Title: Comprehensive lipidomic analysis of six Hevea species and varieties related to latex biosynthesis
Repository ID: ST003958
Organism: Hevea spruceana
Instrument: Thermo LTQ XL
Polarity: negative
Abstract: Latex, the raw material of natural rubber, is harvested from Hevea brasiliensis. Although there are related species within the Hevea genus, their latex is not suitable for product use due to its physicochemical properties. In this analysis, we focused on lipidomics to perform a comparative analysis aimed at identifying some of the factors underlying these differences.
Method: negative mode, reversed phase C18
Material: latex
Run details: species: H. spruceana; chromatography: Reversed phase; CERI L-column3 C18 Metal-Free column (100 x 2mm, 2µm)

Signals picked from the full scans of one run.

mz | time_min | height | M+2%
210.9 | 0.17 | 2.1e3 | -
425.1 | 0.21 | 2.3e3 | -
304.9 | 0.29 | 1.8e3 | -
210.9 | 0.32 | 2.4e3 | -
641.1 | 0.37 | 1.2e4 | -
643.1 | 0.37 | 1.8e3 | -
880.4 | 0.39 | 2.3e3 | -
295.0 | 0.39 | 2.2e3 | -
543.1 | 0.53 | 7.6e3 | -
249.1 | 0.65 | 1.2e4 | -
1146.0 | 0.67 | 2.4e3 | -
1190.6 | 0.70 | 2.1e3 | -
1262.7 | 0.72 | 2.5e3 | -
243.6 | 0.78 | 1.4e3 | -
250.2 | 0.84 | 2.4e3 | -
425.1 | 0.85 | 2.4e3 | -
1262.7 | 0.96 | 3.2e3 | -
211.0 | 0.99 | 2.4e3 | -
543.1 | 1.00 | 9.0e3 | -
1190.6 | 1.03 | 2.2e3 | -
415.1 | 1.16 | 7.9e3 | -
501.1 | 1.19 | 1.4e4 | -
880.4 | 1.25 | 2.3e3 | -
249.1 | 1.29 | 1.5e4 | -
250.2 | 1.37 | 3.2e3 | -
211.0 | 1.41 | 2.8e3 | -
501.1 | 1.58 | 6.9e3 | -
880.4 | 1.62 | 1.9e3 | -
249.1 | 1.67 | 1.4e4 | -
1146.0 | 1.69 | 2.8e3 | -
211.0 | 1.79 | 2.9e3 | -
642.1 | 1.80 | 4.3e3 | -
329.2 | 1.83 | 5.0e3 | -
425.1 | 1.85 | 2.3e3 | -
1122.3 | 1.86 | 2.8e3 | -
502.1 | 1.87 | 2.7e3 | -
1262.7 | 1.88 | 2.2e3 | -
1146.0 | 1.89 | 2.8e3 | -
233.2 | 1.91 | 6.8e3 | -
233.2 | 2.08 | 6.2e3 | -
